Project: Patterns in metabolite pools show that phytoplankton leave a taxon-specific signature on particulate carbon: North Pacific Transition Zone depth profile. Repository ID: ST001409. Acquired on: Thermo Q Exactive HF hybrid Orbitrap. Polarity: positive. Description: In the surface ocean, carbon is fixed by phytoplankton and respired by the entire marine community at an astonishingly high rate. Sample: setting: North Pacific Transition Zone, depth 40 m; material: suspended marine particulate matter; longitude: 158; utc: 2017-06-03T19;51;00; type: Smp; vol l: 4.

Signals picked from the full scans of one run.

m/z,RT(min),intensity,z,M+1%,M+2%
173.092,10.80,3.9e4,-,-,-
155.029,10.82,3.7e5,-,-,-
552.559,10.82,3.5e5,-,-,-
201.123,10.82,3.3e5,-,-,-
723.052,10.82,3.2e5,-,-,-
712.568,10.82,3.2e5,-,-,-
714.565,10.82,3.1e5,-,-,-
88.076,10.82,3.1e5,-,-,-
878.068,10.82,3.0e5,-,-,-
126.103,10.82,2.4e5,-,-,-
172.144,10.82,1.9e5,-,-,-
873.574,10.82,1.8e5,-,-,-
196.181,10.82,1.6e5,-,-,-
157.026,10.82,1.6e5,-,-,-
134.118,10.82,1.4e5,-,-,-
131.118,10.82,1.4e5,-,-,-
103.834,10.82,1.4e5,-,-,-
122.072,10.82,1.2e5,-,-,-
138.103,10.82,1.2e5,-,-,-
86.097,10.82,1.2e5,-,-,-
605.562,10.82,1.1e5,-,-,-
825.064,10.82,1.1e5,-,-,-
230.150,10.82,8.6e4,-,-,-
870.578,10.82,8.3e4,-,-,-
86.061,10.82,7.4e4,-,-,-
158.129,10.82,7.2e4,-,-,-
127.123,10.82,5.5e4,-,-,-
196.067,10.82,5.4e4,-,-,-
709.573,10.82,4.8e4,-,-,-
143.064,10.82,4.6e4,-,-,-
99.092,10.83,3.5e5,-,-,-
658.067,10.83,3.5e5,1,13,99
103.087,10.83,3.3e5,-,-,-
144.113,10.83,2.5e5,-,-,-
137.063,10.83,2.5e5,-,-,-
151.087,10.83,2.3e5,-,-,-
121.076,10.83,1.8e5,-,-,-
874.573,10.83,1.8e5,1,78,-
139.098,10.83,1.6e5,-,-,-
88.088,10.83,1.6e5,-,-,-
164.128,10.83,1.5e5,-,-,-
740.566,10.83,1.3e5,-,-,-
739.567,10.83,1.3e5,-,-,-
127.098,10.83,1.3e5,-,-,-
115.087,10.83,1.2e5,-,-,-
500.054,10.83,1.2e5,-,-,-
114.103,10.83,1.2e5,-,-,-
117.102,10.83,9.6e4,-,-,-
717.560,10.83,9.1e4,-,-,-
120.102,10.83,8.8e4,-,-,-
170.140,10.83,7.6e4,-,-,-
100.087,10.83,7.5e4,-,-,-
737.572,10.83,7.2e4,-,-,-
137.071,10.83,7.1e4,-,-,-
135.092,10.83,5.4e4,-,-,-
153.114,10.83,4.8e4,-,-,-
178.041,10.83,4.1e4,-,-,-
82.066,10.83,4.1e4,-,-,-
418.053,10.83,4.1e4,-,-,-
60.058,10.85,2.2e5,-,-,-
162.077,10.85,1.7e5,-,-,-
872.576,10.85,1.5e5,-,-,-
116.082,10.85,5.5e4,-,-,-
168.961,10.85,4.5e4,-,-,-
390.055,10.87,1.0e5,-,-,-
158.981,10.87,7.6e4,-,-,-
527.556,10.87,7.5e4,-,-,-
104.082,10.88,2.0e5,-,-,-
471.557,10.88,1.9e5,-,-,-
209.987,10.88,1.4e5,-,-,-
469.560,10.88,4.8e4,-,-,-
200.008,10.90,2.2e5,-,-,-
161.063,10.90,1.3e5,1,16,-
211.984,10.90,1.0e5,-,-,-
122.547,10.90,1.0e5,-,-,-
174.995,10.90,4.7e4,-,-,-
190.107,10.91,2.0e5,-,-,-
98.985,10.91,1.4e5,-,-,-
164.092,10.91,6.3e4,-,-,-
392.052,10.93,2.5e5,-,-,-
140.011,10.93,1.0e5,-,-,-
868.081,10.93,5.9e4,-,-,-
173.021,10.93,5.2e4,-,-,-
156.032,10.95,3.3e5,-,-,-
313.545,10.95,2.5e5,-,-,-
716.562,10.95,1.4e5,-,-,-
422.547,10.95,1.4e5,-,-,-
879.065,10.95,1.3e5,-,-,-
722.052,10.95,7.3e4,-,-,-
528.554,10.95,6.3e4,-,-,-
819.073,10.96,2.1e5,-,-,-
581.558,10.96,8.6e4,-,-,-
162.076,10.98,2.0e5,-,-,-
525.559,10.98,1.0e5,-,-,-
260.089,10.98,8.4e4,-,-,-
420.051,10.98,5.8e4,-,-,-
364.552,10.99,3.1e5,-,-,-
472.555,10.99,2.1e5,-,-,-
394.049,10.99,1.8e5,-,-,-
526.557,10.99,1.2e5,-,-,-
99.045,10.99,4.2e4,-,-,-
311.548,11.01,3.8e5,-,-,-
503.051,11.01,3.7e5,-,-,-
312.547,11.01,3.6e5,-,-,-
495.063,11.01,2.7e5,1,13,-
662.061,11.01,2.7e5,-,-,-
421.549,11.01,2.7e5,-,-,-
341.045,11.01,2.5e5,-,-,-
71.038,11.01,2.3e5,-,-,-
551.561,11.01,2.2e5,-,-,-
367.547,11.01,1.9e5,-,-,-
656.070,11.01,1.9e5,-,-,-
580.558,11.01,1.8e5,-,-,-
449.049,11.01,1.7e5,-,-,-
579.561,11.01,1.6e5,-,-,-
664.058,11.01,1.5e5,-,-,-
817.077,11.01,1.4e5,-,-,-
505.048,11.01,1.4e5,-,-,-
314.544,11.01,1.3e5,-,-,-
474.552,11.01,1.3e5,-,-,-
876.571,11.01,1.2e5,-,-,-
738.570,11.01,1.1e5,-,-,-
606.561,11.01,1.1e5,-,-,-
577.563,11.01,1.0e5,-,-,-
556.554,11.01,9.0e4,-,-,-
548.066,11.01,8.9e4,-,-,-
183.035,11.01,8.6e4,-,-,-
602.068,11.01,8.3e4,-,-,-
741.564,11.01,8.0e4,-,-,-
445.554,11.01,7.2e4,-,-,-
880.065,11.01,6.7e4,-,-,-
608.558,11.01,6.6e4,-,-,-
666.055,11.01,6.4e4,-,-,-
180.073,11.01,6.2e4,-,-,-
654.072,11.01,5.9e4,-,-,-
725.050,11.01,5.7e4,-,-,-
557.552,11.01,5.5e4,-,-,-
576.565,11.01,5.3e4,-,-,-
792.571,11.01,5.1e4,-,-,-
365.550,11.02,3.8e5,-,-,-
90.055,11.02,2.0e5,-,-,-
230.047,11.02,9.7e4,-,-,-
73.035,11.02,8.5e4,-,-,-
423.546,11.02,5.8e4,-,-,-
601.070,11.02,5.6e4,-,-,-
736.575,11.02,5.1e4,-,-,-
878.566,11.02,4.5e4,-,-,-
790.577,11.02,4.2e4,-,-,-
230.090,11.04,1.1e5,-,-,-
104.071,11.07,2.3e5,-,-,-
102.055,11.09,2.8e5,-,-,-
156.984,11.09,2.3e5,-,-,-
114.067,11.09,2.1e5,-,-,-
812.140,11.09,1.2e5,-,-,-
176.128,11.09,1.2e5,-,-,-
234.109,11.09,7.9e4,-,-,-
246.110,11.09,7.2e4,-,-,-
718.022,11.09,6.3e4,-,-,-
137.043,11.09,5.3e4,-,-,-
539.228,11.09,5.2e4,-,-,-
352.160,11.09,5.2e4,-,-,-
191.103,11.10,3.3e5,-,-,-
133.074,11.10,3.2e5,-,-,-
213.094,11.10,2.2e5,-,-,-
168.069,11.10,1.9e5,-,-,-
80.948,11.10,1.9e5,-,-,-
87.092,11.10,1.7e5,-,-,-
105.043,11.10,1.6e5,-,-,-
186.106,11.10,1.1e5,-,-,-
210.055,11.10,1.0e5,-,-,-
214.943,11.10,8.8e4,-,-,-
82.946,11.10,8.6e4,-,-,-
291.069,11.10,7.3e4,-,-,-
212.992,11.10,7.2e4,-,-,-
294.033,11.10,5.9e4,-,-,-
246.031,11.10,5.8e4,-,-,-
205.005,11.10,5.2e4,-,-,-
218.037,11.10,4.7e4,-,-,-
216.940,11.10,4.3e4,-,-,-
219.134,11.10,4.0e4,-,-,-
138.055,11.12,3.6e5,-,-,-
131.082,11.12,2.6e5,-,-,-
158.081,11.12,2.2e5,-,-,-
144.102,11.12,9.7e4,-,-,-
343.165,11.12,9.7e4,-,-,-
63.058,11.12,9.1e4,-,-,-
236.073,11.12,7.4e4,-,-,-
191.010,11.12,6.1e4,-,-,-
162.087,11.12,5.9e4,-,-,-
167.154,11.12,4.3e4,-,-,-
115.095,11.12,4.1e4,-,-,-
188.128,11.12,4.0e4,-,-,-
248.113,11.13,2.6e5,-,-,-
340.036,11.13,2.0e5,-,-,-
169.028,11.13,1.6e5,-,-,-
210.076,11.13,1.3e5,-,-,-
151.087,11.13,6.8e4,-,-,-
257.151,11.13,6.7e4,-,-,-
329.135,11.13,6.1e4,-,-,-
343.054,11.13,6.0e4,-,-,-
199.181,11.13,4.5e4,-,-,-
192.087,11.15,1.0e5,-,-,-
227.526,11.15,5.0e4,-,-,-
84.045,11.15,4.6e4,-,-,-
200.041,11.15,4.3e4,-,-,-
91.053,11.15,4.1e4,-,-,-
178.059,11.16,2.3e5,-,-,-
359.229,11.16,1.7e5,-,-,-
103.087,11.16,1.3e5,-,-,-
367.165,11.16,1.1e5,-,-,-
447.692,11.16,7.5e4,-,-,-
134.100,11.16,7.0e4,-,-,-
215.070,11.16,6.7e4,-,-,-
153.102,11.16,4.6e4,-,-,-
155.107,11.16,4.0e4,-,-,-
125.071,11.18,3.7e5,1,11,-
125.000,11.18,3.6e5,-,-,-
423.183,11.18,1.9e5,1,25,-
405.107,11.18,1.4e5,-,-,-
146.118,11.18,1.1e5,-,-,-
166.026,11.18,8.5e4,-,-,-
254.076,11.18,7.9e4,-,-,-
94.042,11.18,6.7e4,-,-,-
456.126,11.18,6.1e4,-,-,-
285.030,11.18,5.7e4,-,-,-
389.992,11.18,5.5e4,-,-,-
284.107,11.18,5.2e4,-,-,-
216.080,11.18,5.2e4,-,-,-
64.065,11.18,5.0e4,-,-,-
313.143,11.18,4.7e4,-,-,-
484.107,11.18,4.6e4,-,-,-
296.066,11.19,2.6e5,-,-,-
275.135,11.19,2.3e5,-,-,-
427.089,11.19,2.0e5,-,-,-
98.985,11.19,1.7e5,-,-,-
257.042,11.19,1.7e5,-,-,-
259.185,11.19,1.6e5,-,-,-
231.134,11.19,1.5e5,-,-,-
179.056,11.19,1.5e5,-,-,-
421.071,11.19,1.5e5,-,-,-
93.045,11.19,1.2e5,-,-,-
146.081,11.19,1.1e5,-,-,-
444.271,11.19,9.9e4,-,-,-
192.123,11.19,7.7e4,-,-,-
124.007,11.19,7.2e4,-,-,-
332.034,11.19,6.4e4,-,-,-
638.176,11.19,6.3e4,-,-,-
236.150,11.19,5.6e4,-,-,-
391.989,11.19,5.4e4,-,-,-
211.300,11.19,5.2e4,-,-,-
549.139,11.19,5.1e4,-,-,-
552.103,11.19,4.8e4,-,-,-
813.142,11.19,4.5e4,-,-,-
257.804,11.19,4.5e4,-,-,-
411.606,11.19,4.5e4,-,-,-
201.038,11.19,4.2e4,-,-,-
127.033,11.19,4.2e4,-,-,-
662.210,11.19,4.1e4,-,-,-
111.056,11.21,3.4e5,-,-,-
277.084,11.21,2.3e5,-,-,-
537.195,11.21,2.2e5,-,-,-
161.129,11.21,2.0e5,-,-,-
86.097,11.21,1.6e5,-,-,-
140.011,11.21,1.3e5,-,-,-
181.170,11.21,1.1e5,-,-,-
221.019,11.21,1.0e5,-,-,-
142.086,11.21,8.5e4,-,-,-
368.162,11.21,7.7e4,-,-,-
382.627,11.21,7.6e4,-,-,-
451.119,11.21,5.8e4,-,-,-
275.143,11.21,5.2e4,-,-,-
385.636,11.21,5.2e4,-,-,-
424.080,11.21,5.0e4,-,-,-
232.119,11.21,4.9e4,-,-,-
140.047,11.21,4.7e4,-,-,-
204.053,11.21,4.5e4,-,-,-
167.013,11.21,4.3e4,-,-,-
244.119,11.21,4.1e4,-,-,-
240.099,11.21,4.0e4,-,-,-
214.099,11.22,3.0e5,1,18,-
491.180,11.22,3.0e5,1,25,-
194.085,11.22,2.9e5,-,-,-
172.116,11.22,1.5e5,-,-,-
162.113,11.22,1.0e5,-,-,-
362.084,11.22,1.0e5,-,-,-
113.091,11.22,9.4e4,-,-,-
373.061,11.22,8.6e4,-,-,-
230.140,11.22,6.5e4,-,-,-
616.195,11.22,5.7e4,-,-,-
350.582,11.22,5.5e4,-,-,-
120.091,11.22,4.7e4,-,-,-
134.071,11.22,4.7e4,-,-,-
95.050,11.22,4.1e4,-,-,-
439.211,11.24,5.0e4,-,-,-
189.113,11.24,5.0e4,-,-,-
138.055,11.25,3.8e5,1,11,-
148.061,11.25,1.7e5,-,-,-
143.045,11.25,9.1e4,-,-,-
242.102,11.25,8.8e4,-,-,-
82.053,11.25,5.1e4,-,-,-
136.051,11.27,6.5e4,-,-,-
162.593,11.27,6.3e4,-,-,-
285.145,11.27,6.0e4,-,-,-
292.036,11.28,1.3e5,-,-,-
84.058,11.28,9.6e4,-,-,-
148.097,11.28,8.1e4,-,-,-
134.081,11.30,2.4e5,-,-,-
445.165,11.30,1.5e5,1,19,-
274.151,11.30,1.2e5,-,-,-
358.126,11.30,6.4e4,-,-,-
217.130,11.31,3.3e5,-,-,-
220.118,11.31,2.3e5,-,-,-
194.102,11.31,1.8e5,-,-,-
189.087,11.31,7.6e4,-,-,-
272.970,11.31,5.6e4,-,-,-
294.033,11.31,5.0e4,-,-,-
85.040,11.31,4.1e4,-,-,-
235.081,11.33,1.2e5,-,-,-
139.027,11.34,1.0e5,-,-,-
373.093,11.34,9.0e4,-,-,-
343.209,11.34,8.5e4,-,-,-
191.139,11.34,4.1e4,-,-,-
227.945,11.34,4.0e4,-,-,-
348.071,11.36,2.9e5,1,15,-
250.051,11.36,1.6e5,-,-,-
559.159,11.36,8.6e4,-,-,-
164.092,11.38,9.7e4,-,-,-
570.180,11.38,3.9e4,-,-,-
167.049,11.41,2.6e5,-,-,-
381.074,11.41,1.7e5,-,-,-
146.092,11.42,3.7e5,-,-,-
162.076,11.42,1.6e5,-,-,-
136.062,11.42,1.5e5,-,-,-
359.092,11.42,1.0e5,-,-,-
316.983,11.42,8.3e4,-,-,-
152.057,11.42,4.9e4,-,-,-
262.954,11.42,4.4e4,-,-,-
213.052,11.42,4.1e4,-,-,-
506.089,11.44,8.1e4,-,-,-
234.134,11.44,5.5e4,-,-,-
370.171,11.44,4.0e4,-,-,-
184.108,11.45,2.6e5,-,-,-
295.001,11.45,9.9e4,-,-,-
99.056,11.47,3.4e5,-,-,-
543.164,11.47,2.7e5,1,21,-
484.107,11.47,1.9e5,-,-,-
483.061,11.47,1.3e5,-,-,-
192.069,11.47,1.1e5,-,-,-
187.075,11.47,9.5e4,-,-,-
131.034,11.47,7.8e4,-,-,-
401.248,11.47,5.7e4,-,-,-
211.012,11.47,5.5e4,-,-,-
280.139,11.47,5.5e4,-,-,-
500.072,11.47,4.3e4,-,-,-
239.139,11.48,2.3e5,1,16,-
189.031,11.48,8.1e4,-,-,-
188.092,11.48,5.9e4,-,-,-
462.125,11.48,5.5e4,-,-,-
175.071,11.48,5.3e4,-,-,-
198.124,11.50,3.5e5,-,-,-
194.118,11.50,3.3e5,1,14,-
276.196,11.50,1.9e5,-,-,-
420.015,11.50,1.3e5,-,-,-
343.153,11.50,9.4e4,-,-,-
247.129,11.50,8.8e4,-,-,-
154.134,11.50,7.1e4,-,-,-
274.176,11.50,7.1e4,-,-,-
91.055,11.50,6.1e4,-,-,-
859.150,11.50,5.7e4,-,-,-
352.063,11.50,5.3e4,-,-,-
437.104,11.50,5.0e4,-,-,-
441.997,11.50,4.8e4,-,-,-
435.980,11.50,4.6e4,-,-,-
374.156,11.51,1.6e5,-,-,-
214.107,11.51,1.2e5,-,-,-
189.123,11.51,9.4e4,-,-,-
210.160,11.51,7.4e4,-,-,-
609.121,11.51,6.1e4,-,-,-
345.213,11.51,5.8e4,-,-,-
310.965,11.51,5.4e4,-,-,-
150.000,11.51,4.2e4,-,-,-
86.061,11.53,2.9e5,-,-,-
250.111,11.53,1.3e5,-,-,-
125.091,11.53,7.7e4,-,-,-
261.108,11.53,6.5e4,-,-,-
795.060,11.53,6.0e4,-,-,-
449.053,11.53,4.1e4,-,-,-
128.026,11.55,1.4e5,-,-,-
121.032,11.55,6.3e4,-,-,-
114.055,11.55,6.1e4,-,-,-
135.067,11.55,5.1e4,-,-,-
152.071,11.55,4.2e4,-,-,-
398.033,11.56,2.8e5,-,-,-
400.244,11.56,2.6e5,-,-,-
523.048,11.56,2.3e5,1,18,19
246.022,11.56,1.6e5,-,-,-
127.021,11.56,1.5e5,-,-,-
413.998,11.56,1.2e5,-,-,-
330.010,11.56,1.2e5,-,-,-
518.093,11.56,8.3e4,-,-,-
